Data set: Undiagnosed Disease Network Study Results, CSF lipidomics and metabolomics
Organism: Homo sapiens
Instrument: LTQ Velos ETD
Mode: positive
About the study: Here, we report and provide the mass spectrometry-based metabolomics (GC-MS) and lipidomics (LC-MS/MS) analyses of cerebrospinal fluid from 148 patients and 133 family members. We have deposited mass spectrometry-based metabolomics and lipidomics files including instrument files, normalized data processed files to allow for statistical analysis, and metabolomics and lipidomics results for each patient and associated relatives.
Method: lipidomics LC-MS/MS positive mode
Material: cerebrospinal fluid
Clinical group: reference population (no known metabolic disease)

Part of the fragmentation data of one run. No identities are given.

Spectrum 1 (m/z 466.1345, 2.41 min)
[114.0660,100]
[127.0153,16]
[197.0573,8]
[227.0678,52]
[353.0761,7]

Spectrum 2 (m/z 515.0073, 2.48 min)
[104.9921,34]
[186.9953,100]
[268.9984,50]

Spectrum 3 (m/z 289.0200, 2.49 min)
[112.9996,2]
[127.0154,2]
[147.0204,1]
[163.0154,2]
[165.0311,7]
[177.0311,11]
[188.9711,1]
[195.0418,2]
[206.9820,1]
[256.9992,1]
[257.1110,4]
[259.0129,2]
[289.0235,100]

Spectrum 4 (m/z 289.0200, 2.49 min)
[83.0833,45]
[100.1387,4]
[113.0344,20]
[147.1633,18]
[155.1105,5]
[159.1082,35]
[163.1751,5]
[165.0702,10]
[177.0154,55]
[189.0980,9]
[195.0703,4]
[207.0824,10]
[214.1272,5]
[225.2391,10]
[229.0457,8]
[246.1859,15]
[252.9468,3]
[257.1245,100]
[270.2370,7]
[271.2469,18]

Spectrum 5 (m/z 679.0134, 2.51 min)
[104.9919,11]
[186.9953,47]
[268.9982,100]

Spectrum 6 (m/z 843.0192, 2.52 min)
[514.9786,22]
[596.9726,7]
[678.9894,100]
[760.9885,37]

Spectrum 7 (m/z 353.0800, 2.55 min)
[101.0596,3]
[127.0155,100]
[179.0469,17]
[197.0575,18]
[227.0681,83]
[249.1938,7]
[292.1996,24]
[293.2030,4]

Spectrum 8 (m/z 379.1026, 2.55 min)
[91.9179,9]
[117.9176,11]
[192.1278,10]
[195.0417,21]
[215.0776,16]
[253.0473,18]
[256.7444,10]
[273.7620,10]
[286.0649,9]
[316.7480,11]
[321.0486,32]
[329.0373,10]
[330.1577,100]
[331.1600,37]

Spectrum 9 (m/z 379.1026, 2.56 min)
[228.8690,4]
[247.2014,4]
[253.0235,10]
[265.0929,3]
[290.2319,3]
[297.0467,17]
[319.1218,5]
[321.0244,100]
[330.1978,7]
[331.1430,3]
[346.3516,5]
[347.1963,8]
[361.1455,9]
[370.7458,14]

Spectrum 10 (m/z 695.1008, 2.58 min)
[226.9877,17]
[241.0027,6]
[268.9986,13]
[343.0315,100]
[375.0581,66]

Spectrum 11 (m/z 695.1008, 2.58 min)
[343.0068,100]
[375.0432,94]
[530.9689,9]
[612.9347,5]
[636.9427,19]
[650.8658,20]

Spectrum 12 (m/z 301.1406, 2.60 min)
[219.0974,100]
[245.0777,66]
[269.1376,42]

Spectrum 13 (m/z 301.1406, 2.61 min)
[105.1448,1]
[152.1922,1]
[153.0988,1]
[155.0576,3]
[175.1008,2]
[197.0754,2]
[201.1415,3]
[207.0083,1]
[217.1377,1]
[219.1109,31]
[220.1475,1]
[227.1823,2]
[233.1126,1]
[241.1304,5]
[242.9219,1]
[245.0957,8]
[259.1843,3]
[268.2401,2]
[269.1857,12]
[283.0208,13]
[283.9819,4]
[301.1368,100]

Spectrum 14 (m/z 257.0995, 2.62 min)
[113.0976,13]
[118.1404,46]
[127.0150,89]
[139.1360,16]
[140.1117,16]
[155.0649,10]
[159.0846,100]
[169.1115,16]
[171.0830,11]
[175.1212,45]
[183.1977,15]
[186.9151,20]
[188.9961,44]
[211.2263,11]
[213.0940,31]
[214.1781,11]
[215.1544,17]
[221.2158,27]
[224.0537,10]
[229.2166,25]
[239.1309,96]
[240.1029,24]

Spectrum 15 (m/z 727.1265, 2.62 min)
[128.9534,11]
[234.9171,5]
[316.9206,68]
[375.0579,100]
[398.9232,17]

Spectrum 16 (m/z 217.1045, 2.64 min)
[89.0158,3]
[94.9257,4]
[115.1030,6]
[125.0755,21]
[127.1571,8]
[135.0149,16]
[143.0116,30]
[146.0264,8]
[150.0718,5]
[153.0113,57]
[155.0090,12]
[158.0160,6]
[159.1454,4]
[160.1223,15]
[171.2081,19]
[175.0436,13]
[176.0344,3]
[180.9753,32]
[185.1115,7]
[198.2134,20]
[199.0934,100]
[199.7796,15]

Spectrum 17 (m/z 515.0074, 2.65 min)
[104.9920,34]
[186.9953,100]
[268.9983,51]

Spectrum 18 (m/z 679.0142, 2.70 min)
[104.9920,11]
[186.9954,48]
[268.9984,100]

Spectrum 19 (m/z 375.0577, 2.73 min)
[227.0380,3]
[249.0330,7]
[292.9030,100]
[342.8607,12]

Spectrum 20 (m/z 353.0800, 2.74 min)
[127.0154,69]
[179.0468,10]
[197.0574,20]
[221.1075,8]
[227.0680,100]
[249.1937,9]
[292.1994,34]
[293.2030,6]

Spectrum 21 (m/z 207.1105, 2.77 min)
[121.1230,10]
[131.0859,8]
[132.1061,4]
[132.9931,10]
[147.1555,6]
[151.1237,12]
[161.1204,5]
[165.1869,9]
[177.1177,100]
[179.1781,5]
[189.1530,36]

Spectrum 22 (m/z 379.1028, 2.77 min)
[330.1572,100]
[331.1608,35]

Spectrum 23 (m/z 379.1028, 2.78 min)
[266.1760,11]
[276.2022,4]
[279.1120,4]
[297.0042,15]
[319.2032,16]
[321.0232,61]
[330.1098,100]
[331.0951,40]
[335.0997,5]
[342.0460,3]
[343.2053,4]
[347.0823,18]
[361.1592,24]

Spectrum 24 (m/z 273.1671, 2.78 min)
[110.0954,13]
[145.1762,3]
[185.1687,12]
[186.1122,85]
[213.1727,4]
[215.2470,4]
[245.0935,100]
[255.0448,17]
[256.1503,4]

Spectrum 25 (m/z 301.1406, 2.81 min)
[133.1393,9]
[212.1849,8]
[213.2198,21]
[219.1474,25]
[226.2184,15]
[227.2807,12]
[241.1815,25]
[242.1487,11]
[243.0686,15]
[244.9504,49]
[255.2922,21]
[257.1539,21]
[258.0367,8]
[263.1785,13]
[265.1267,17]
[269.0741,100]
[271.2946,12]
[273.2512,12]
[278.1771,8]
[282.3291,9]
[283.2625,83]
[284.1978,20]

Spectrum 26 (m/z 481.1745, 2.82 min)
[165.0312,5]
[181.0261,14]
[189.0312,7]
[195.0418,33]
[245.0939,19]
[313.1200,8]
[369.0504,12]
[369.1824,7]
[425.1124,100]
[481.1752,28]

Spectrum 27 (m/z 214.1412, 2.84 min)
[88.0828,13]
[112.8686,6]
[116.1308,10]
[138.0744,8]
[138.9596,8]
[141.0719,8]
[144.1647,15]
[146.1519,8]
[150.1057,5]
[152.0997,5]
[155.0304,19]
[158.1035,47]
[161.1883,20]
[168.1016,8]
[172.1913,14]
[176.0895,5]
[177.9057,6]
[181.1376,7]
[182.1130,8]
[185.1448,14]
[196.2426,48]
[197.1805,100]

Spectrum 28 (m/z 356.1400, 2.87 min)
[221.1004,5]
[254.0881,4]
[269.0386,18]
[308.1449,100]
[308.8443,3]

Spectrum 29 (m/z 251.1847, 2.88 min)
[58.9919,34]
[86.1010,7]
[101.0567,4]
[115.0983,4]
[117.0406,100]
[130.1263,13]
[135.0472,13]
[175.0976,71]
[193.1154,18]
[219.1490,10]
[233.1266,31]

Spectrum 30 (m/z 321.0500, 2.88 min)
[127.0154,23]
[159.0804,4]
[165.0311,12]
[179.0468,3]
[195.0417,100]
[321.0500,43]

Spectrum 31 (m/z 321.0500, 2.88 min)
[126.9576,70]
[147.0363,7]
[159.0267,18]
[165.0046,6]
[177.1082,5]
[195.0106,100]
[261.1613,5]
[275.1489,6]
[288.1237,4]
[289.1219,3]
[302.1463,6]
[303.1024,16]

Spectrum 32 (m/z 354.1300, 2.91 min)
[221.1074,3]
[222.1107,5]
[227.0638,1]
[253.0793,7]
[264.1497,1]
[279.0951,1]
[306.1601,17]
[312.1164,10]
[354.1267,100]

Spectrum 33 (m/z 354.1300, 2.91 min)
[221.0724,22]
[222.0764,35]
[223.1810,3]
[227.0170,13]
[227.9875,4]
[253.0377,36]
[306.1544,100]
[310.2374,3]
[312.0500,70]
[337.2453,3]

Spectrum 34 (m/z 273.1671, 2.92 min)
[90.0141,15]
[113.0692,8]
[114.1427,13]
[133.0581,97]
[135.1554,7]
[151.1966,8]
[155.1118,10]
[161.1365,15]
[183.9573,8]
[187.2059,9]
[191.0848,9]
[195.2025,16]
[199.1016,11]
[201.2589,11]
[203.1305,12]
[215.0378,16]
[217.1384,7]
[227.1024,15]
[231.0680,13]
[245.2090,15]
[255.1584,100]
[256.2408,14]

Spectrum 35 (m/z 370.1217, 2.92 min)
[150.0373,4]
[156.0684,8]
[210.0374,9]
[290.1293,4]
[294.1063,17]
[322.1550,95]
[338.0960,6]
[352.1482,61]
[355.1350,66]
[370.1248,100]

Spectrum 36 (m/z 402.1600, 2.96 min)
[158.1175,6]
[221.1073,59]
[222.1107,51]
[223.1142,8]
[247.1234,3]
[248.1268,3]
[269.0742,13]
[270.0774,31]
[271.0684,15]
[296.0934,4]
[352.2018,53]
[353.2051,100]
[354.2079,36]

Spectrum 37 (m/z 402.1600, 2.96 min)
[221.1625,4]
[269.0195,5]
[270.0716,12]
[271.1162,9]
[352.2291,59]
[353.1926,100]
[354.1961,36]

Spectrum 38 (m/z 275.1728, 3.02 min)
[136.9704,5]
[146.9429,7]
[162.2081,9]
[165.1272,5]
[170.9982,5]
[175.1060,6]
[177.0994,5]
[201.0776,8]
[207.1228,6]
[215.1014,20]
[217.0290,12]
[218.1595,4]
[219.0577,5]
[229.2326,29]
[231.1671,6]
[232.1071,6]
[239.1245,16]
[243.1212,22]
[245.2238,4]
[247.1728,18]
[257.1310,100]
[258.0009,41]

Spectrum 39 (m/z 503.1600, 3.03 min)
[219.1167,17]
[251.1091,33]
[281.1400,16]
[355.1166,19]
[363.0527,16]
[387.1461,20]
[409.0847,29]
[417.9065,22]
[418.8536,21]
[421.0068,16]
[443.0199,80]
[443.8589,32]
[445.0526,78]
[447.1291,49]
[455.1459,18]
[459.0745,16]
[467.1428,47]
[470.3687,20]
[471.1479,100]
[485.1823,80]
[486.1887,58]
[494.9996,32]

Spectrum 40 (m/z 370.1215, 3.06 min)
[156.0671,8]
[294.0454,10]
[322.1607,100]
[338.0915,38]
[352.1557,5]

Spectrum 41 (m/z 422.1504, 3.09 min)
[167.0289,4]
[237.8207,3]
[252.2488,3]
[263.9127,3]
[309.2708,5]
[334.2498,8]
[337.1412,3]
[350.2149,5]
[361.3510,5]
[362.2101,17]
[363.1481,6]
[364.0703,12]
[365.1585,3]
[374.1921,100]
[375.1239,24]
[377.3030,5]
[378.3383,4]
[386.0767,9]
[390.1132,22]
[394.2628,3]
[404.1665,36]
[405.1945,19]

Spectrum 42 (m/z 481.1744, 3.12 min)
[151.0156,4]
[181.0261,35]
[189.0311,21]
[195.0418,3]
[245.0938,53]
[369.0502,12]
[425.1123,100]
[481.1751,22]

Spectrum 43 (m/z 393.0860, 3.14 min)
[163.0155,5]
[239.0468,4]
[337.0237,100]
[344.1369,17]
[345.1402,4]
[393.0845,96]

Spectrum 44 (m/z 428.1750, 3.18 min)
[102.0316,6]
[166.1711,8]
[167.0856,13]
[185.1210,8]
[221.1074,95]
[227.0623,10]
[232.2239,8]
[239.0615,8]
[253.0800,13]
[265.1701,7]
[269.0739,33]
[279.0960,8]
[291.7655,8]
[310.0287,8]
[322.1546,19]
[348.1680,8]
[370.1223,90]
[380.1967,100]

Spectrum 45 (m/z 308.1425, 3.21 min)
[129.1119,57]
[143.1441,4]
[171.1489,63]
[176.0638,100]
[176.9826,5]
[189.0616,4]
[205.0363,4]
[217.1171,4]
[218.2201,77]
[244.2282,7]
[246.1168,29]
[248.1772,5]
[250.1044,8]
[271.2162,5]
[272.1969,8]
[275.1752,6]
[276.1960,18]
[289.1852,16]
[290.2105,39]
[291.2318,11]

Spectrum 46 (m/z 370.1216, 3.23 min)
[156.0815,7]
[294.1095,16]
[311.3690,4]
[322.1620,100]
[338.0774,34]

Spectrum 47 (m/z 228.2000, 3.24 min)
[109.1145,4]
[175.1633,44]
[193.1779,100]
[210.2406,14]
[211.1627,100]

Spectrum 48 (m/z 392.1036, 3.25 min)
[149.0703,4]
[207.1787,3]
[280.2218,3]
[324.0817,3]
[344.0876,100]
[345.0749,3]
[351.0993,4]
[359.1702,3]
[360.1741,23]
[373.2253,4]
[374.2431,6]
[375.1571,3]

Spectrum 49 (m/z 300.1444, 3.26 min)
[145.0912,34]
[202.1336,9]
[226.2081,18]
[227.2873,10]
[228.1891,12]
[240.1479,21]
[240.9438,9]
[242.1396,16]
[243.2142,8]
[254.3073,12]
[256.2874,8]
[257.1948,27]
[258.1947,19]
[261.9347,13]
[264.2394,19]
[266.1212,8]
[268.1066,54]
[272.2581,24]
[281.1353,24]
[282.1642,85]
[283.1198,100]
[283.7350,14]

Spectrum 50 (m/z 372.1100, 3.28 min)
[156.0684,9]
[157.0710,5]
[210.0375,4]
[211.0405,7]
[212.0329,4]
[291.1320,5]
[295.1091,16]
[296.1000,6]
[322.1549,44]
[323.1582,100]
[324.1611,20]
[339.0988,7]

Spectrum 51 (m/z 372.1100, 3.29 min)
[156.0187,9]
[157.0894,9]
[203.1989,4]
[295.0274,13]
[296.0598,13]
[322.1898,53]
[323.1054,100]
[324.0987,24]
[338.1158,4]
[339.0828,41]
[340.0883,30]

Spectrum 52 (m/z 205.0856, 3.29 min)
[204.0421,1]
[204.0564,1]
[204.0809,82]
[204.1082,2]
[204.1305,1]
[204.1446,1]
[204.1731,1]
[204.9389,1]
[205.0185,1]
[205.0267,1]
[205.0364,1]
[205.0448,1]
[205.0755,100]
[205.1184,3]
[205.1428,1]
[205.1550,2]
[205.1952,1]

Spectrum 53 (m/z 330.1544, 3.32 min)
[145.1195,9]
[148.0676,9]
[186.0484,59]
[187.2116,10]
[207.1968,8]
[237.2598,9]
[238.2657,12]
[252.1683,8]
[255.1998,20]
[256.1433,18]
[267.2580,7]
[268.2410,11]
[269.1342,11]
[272.2985,42]
[273.1678,8]
[294.2055,20]
[295.2694,10]
[297.1728,9]
[298.2693,20]
[311.3513,44]
[312.2216,100]
[313.2021,37]

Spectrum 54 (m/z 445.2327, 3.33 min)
[145.1042,40]
[175.0180,9]
[179.0468,12]
[180.9097,7]
[218.1015,13]
[237.0705,14]
[251.0863,100]
[269.8005,7]
[290.1008,7]
[300.1450,53]
[301.1474,13]
[341.0187,9]
[352.0679,35]
[354.8428,8]
[385.2454,91]
[397.0818,25]
[427.2283,10]

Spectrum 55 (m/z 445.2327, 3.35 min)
[177.2215,6]
[251.0877,5]
[269.1797,5]
[319.2672,8]
[357.1686,5]
[360.0383,10]
[360.9744,5]
[363.1755,6]
[385.1036,37]
[386.3133,18]
[387.2587,100]
[388.0162,7]
[389.3209,10]
[401.1783,6]
[403.1974,11]
[404.1351,5]
[409.1956,24]
[413.2217,20]
[427.1624,32]
[428.4040,22]
[429.1168,64]
[436.6787,11]

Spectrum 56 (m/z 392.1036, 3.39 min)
[149.0193,7]
[212.0690,3]
[279.1469,4]
[280.1435,7]
[332.0243,5]
[344.1161,100]
[345.1110,9]
[351.1548,7]
[359.3656,7]
[360.1957,17]
[374.1173,6]
[375.1599,7]

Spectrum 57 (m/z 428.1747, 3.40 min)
[185.1432,11]
[186.1518,10]
[253.2542,7]
[258.1367,10]
[269.2204,8]
[270.2821,9]
[316.1941,18]
[318.8884,11]
[343.1985,15]
[356.0313,6]
[368.0900,10]
[368.9579,8]
[370.0997,100]
[371.2345,20]
[380.3197,10]
[381.3681,7]
[391.9595,7]
[396.2488,19]
[400.2567,10]
[401.7076,6]
[410.1227,25]
[411.2514,47]

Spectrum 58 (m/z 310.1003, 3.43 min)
[176.1367,4]
[250.2393,6]
[267.0497,100]
[277.1735,9]
[278.2456,5]
[282.0523,4]
[292.1903,10]
[293.2259,7]
[310.1030,27]

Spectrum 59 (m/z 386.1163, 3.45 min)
[242.0269,13]
[254.0825,5]
[312.0802,4]
[354.0905,100]
[386.1164,96]

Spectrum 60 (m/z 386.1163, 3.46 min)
[215.0901,3]
[220.1685,5]
[249.0524,4]
[250.1566,4]
[253.0742,6]
[254.1109,12]
[255.2081,5]
[280.3014,3]
[300.9429,4]
[326.1792,5]
[328.1176,8]
[350.2488,6]
[353.4099,12]
[354.0847,100]
[355.1432,4]
[367.4320,5]
[368.2160,16]
[369.2358,10]
